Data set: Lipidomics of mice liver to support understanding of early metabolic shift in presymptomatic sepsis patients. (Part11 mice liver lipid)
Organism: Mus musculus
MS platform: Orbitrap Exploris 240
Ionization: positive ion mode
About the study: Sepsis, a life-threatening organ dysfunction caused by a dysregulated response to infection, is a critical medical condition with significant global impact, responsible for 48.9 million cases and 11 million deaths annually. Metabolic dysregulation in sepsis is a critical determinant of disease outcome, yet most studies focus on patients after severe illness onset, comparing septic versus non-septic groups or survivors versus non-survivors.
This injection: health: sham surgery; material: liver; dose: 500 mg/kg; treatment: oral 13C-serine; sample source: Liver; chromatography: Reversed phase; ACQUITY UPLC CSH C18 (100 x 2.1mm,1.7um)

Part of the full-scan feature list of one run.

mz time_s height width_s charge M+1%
810.598 490 6.3e6 9 1 50
880.261 490 1.6e6 9 1 83
716.522 491 3.4e7 8 1 44
808.585 491 1.4e7 13 1 52
730.540 491 3.9e6 7 1 52
746.569 491 3.6e6 9 1 50
735.496 492 4.2e6 7 1 55
751.470 492 4.2e6 8 1 53
738.505 492 2.4e6 9 1 44
766.575 493 3.9e6 9 1 51
748.528 495 2.7e6 9 1 48
778.538 505 3.1e6 8 1 54
796.585 505 1.2e7 9 1 49
627.439 505 4.4e6 7 1 44
634.541 505 2.2e6 7 1 51
661.480 505 1.6e6 7 1 54
611.465 506 5.1e6 7 1 44
606.509 506 3.8e6 7 1 42
742.538 507 3.0e7 9 1 48
772.585 507 6.2e6 9 1 53
764.520 507 2.2e6 10 1 50
811.604 507 2.3e6 11 1 30
768.590 519 1.9e6 11 1 53
766.538 521 2.4e6 15 1 54
834.601 521 2.5e6 11 1 57
772.585 528 1.3e7 11 1 50
794.606 530 2.4e6 14 1 51
724.527 537 4.3e6 10 1 46
810.601 538 5.7e6 9 1 50
731.606 540 2.4e6 9 1 47
856.582 541 1.3e7 8 1 58
872.556 541 3.4e6 7 1 59
798.601 541 1.7e6 13 1 54
834.600 541 2.4e8 9 1 56
202.078 543 2.6e6 10 - -
754.538 543 3.9e6 9 1 53
756.549 545 1.7e6 10 1 41
734.569 547 2.2e7 11 1 44
860.616 547 2.4e6 11 1 60
758.569 553 4.3e6 3 1 50
632.525 553 1.9e6 9 1 47
810.601 563 5.5e6 11 1 53
704.473 563 5.0e6 12 - -
724.588 564 2.3e6 11 1 59
710.572 565 6.9e6 11 1 56
705.474 565 2.1e6 11 1 31
782.567 566 1.9e7 9 1 49
703.470 566 1.0e7 12 - -
798.541 566 4.1e6 9 1 55
760.585 567 3.8e8 10 1 49
687.496 567 1.1e7 11 1 50
730.538 567 1.6e6 9 1 65
682.541 567 2.0e7 10 1 51
758.570 568 2.4e6 3 1 51
818.279 569 9.0e6 9 1 79
610.184 572 2.5e6 9 1 56
538.519 578 7.9e6 9 1 39
560.501 578 5.7e6 7 1 40
576.475 578 1.9e6 7 1 43
520.509 578 4.9e6 9 1 40
850.563 581 1.8e6 11 - -
810.600 582 6.4e8 9 1 52
792.554 582 1.3e8 9 1 56
832.582 582 2.7e7 11 1 50
848.556 582 7.0e6 11 - -
786.601 583 8.9e7 11 1 52
202.078 583 5.3e6 12 1 14
814.535 583 4.6e6 11 1 53
849.560 584 3.7e6 11 - -
811.524 584 1.8e6 11 - -
808.583 586 4.3e6 12 1 57
894.186 588 3.0e6 9 1 85
836.616 588 1.5e7 11 1 56
818.568 588 1.6e6 9 1 62
768.554 603 3.6e6 10 1 47
1224.875 604 1.9e6 8 2 89
806.076 605 2.0e6 8 2 66
826.558 605 1.8e6 10 - -
942.560 605 1.7e6 11 - -
809.084 606 2.2e6 10 - -
786.600 606 7.0e8 10 1 51
876.570 606 2.3e6 11 1 51
797.592 606 2.1e6 7 2 109
824.556 608 7.8e6 11 1 59
202.078 608 5.7e6 9 1 13
870.552 608 2.7e6 12 - -
805.575 608 2.2e6 8 1 60
808.582 608 3.3e7 10 1 53
718.538 609 2.4e6 11 1 44
812.615 611 1.0e7 14 1 55
658.540 611 4.9e6 10 1 47
663.496 613 3.9e6 9 1 49
679.470 614 3.1e6 9 - -
686.572 614 1.8e6 9 1 49
774.253 624 2.2e6 10 1 75
629.454 625 5.0e6 15 - -
636.556 625 2.3e6 14 - -
834.220 625 7.9e6 10 1 77
689.512 625 3.0e6 11 1 53
712.587 625 1.9e6 10 1 48
848.616 626 6.9e6 9 1 63
684.556 626 5.9e6 9 1 51
841.644 626 2.3e6 9 1 55
790.535 627 1.0e7 11 1 54
705.486 627 2.4e6 12 - -
768.553 628 2.5e8 10 1 50
608.525 628 1.0e7 10 1 45
1004.288 628 2.7e6 10 - -
774.602 628 2.0e6 10 1 66
998.289 628 4.7e7 10 1 95
1026.319 628 4.1e6 10 1 94
806.506 628 2.7e6 10 1 63
745.556 628 1.7e6 10 1 46
1054.352 629 3.5e6 10 - -
202.078 630 3.9e6 11 - -
1003.287 630 6.5e6 10 - -
744.553 630 3.5e6 11 - -
706.495 630 3.5e6 10 1 51
1056.350 630 3.2e6 10 1 56
736.543 631 8.2e7 10 1 51
663.454 631 5.1e7 8 1 46
680.480 631 3.4e7 8 1 47
613.480 631 5.8e6 14 1 55
764.575 631 4.0e6 8 1 49
1055.351 631 3.0e6 10 - -
750.559 631 2.3e6 10 1 61
724.535 631 1.9e6 10 1 23
1398.989 632 2.2e6 7 1 104
630.458 632 2.2e6 14 - -
722.527 633 1.4e7 10 1 49
685.436 633 5.9e6 9 1 48
708.512 634 3.1e7 10 1 49
794.569 634 4.8e6 11 1 51
701.410 634 4.2e6 9 1 50
634.541 652 5.2e7 9 1 47
676.588 652 7.6e6 10 1 50
1256.003 652 4.6e6 9 1 85
690.603 652 2.4e6 10 1 53
617.514 652 2.0e6 9 1 52
639.496 654 3.8e7 11 1 44
655.470 654 2.3e7 11 1 46
744.554 654 3.9e7 10 1 50
662.572 654 2.1e7 9 1 50
774.601 654 3.7e6 11 1 48
836.616 654 3.2e6 11 1 60
766.536 654 3.0e6 11 1 45
812.616 655 1.2e7 11 1 53
824.617 673 2.7e6 14 1 55
686.572 690 2.4e6 9 1 51
658.541 693 4.7e6 11 1 49
663.496 693 3.4e6 11 1 46
679.470 693 2.4e6 11 1 54
800.616 702 5.0e6 15 1 52
712.588 706 2.3e6 14 1 52
684.556 709 5.9e6 13 1 50
689.512 710 4.0e6 14 1 50
705.485 710 3.0e6 14 1 50
684.203 735 2.5e6 11 1 64
758.570 738 1.6e6 3 1 50
634.541 750 1.9e6 10 1 44
892.298 751 5.0e6 11 1 82
788.616 752 1.6e7 14 1 50
660.556 764 1.7e6 15 - -
639.575 785 5.1e6 5 1 30
610.541 787 3.8e7 6 1 43
615.496 787 2.8e7 6 1 43
631.470 787 1.0e7 7 1 46
652.588 787 5.1e6 6 1 44
1208.002 787 4.1e6 5 1 87
575.503 787 1.8e6 5 1 41
774.252 788 2.2e6 5 1 67
1115.353 791 3.2e6 4 1 91
1072.307 791 1.0e8 4 1 103
1128.370 791 9.2e6 4 1 109
202.078 791 8.0e6 5 1 12
1100.338 791 7.6e6 4 1 108
814.632 791 5.4e6 5 1 48
1114.349 791 2.4e6 5 - -
783.574 791 1.7e6 5 1 51
662.572 792 4.1e6 4 1 53
985.236 792 2.5e6 5 1 85
984.236 792 2.2e6 5 - -
203.086 792 1.6e6 5 - -
636.556 793 2.0e8 4 1 48
641.511 793 7.4e7 5 1 45
664.587 793 2.6e7 5 1 49
657.485 793 2.3e7 6 1 45
746.570 793 3.1e6 5 1 54
339.289 793 2.4e6 4 1 27
337.274 793 2.4e6 4 - -
703.482 793 1.9e6 5 1 48
285.221 793 1.6e6 6 - -
678.603 793 1.6e7 5 1 54
1260.034 793 1.3e7 5 1 93
601.518 793 6.6e6 5 1 46
619.530 793 5.8e6 4 1 41
848.272 793 4.9e6 4 - -
849.272 793 4.5e6 3 1 70
692.618 793 4.0e6 4 1 60
832.611 794 1.6e6 3 - -
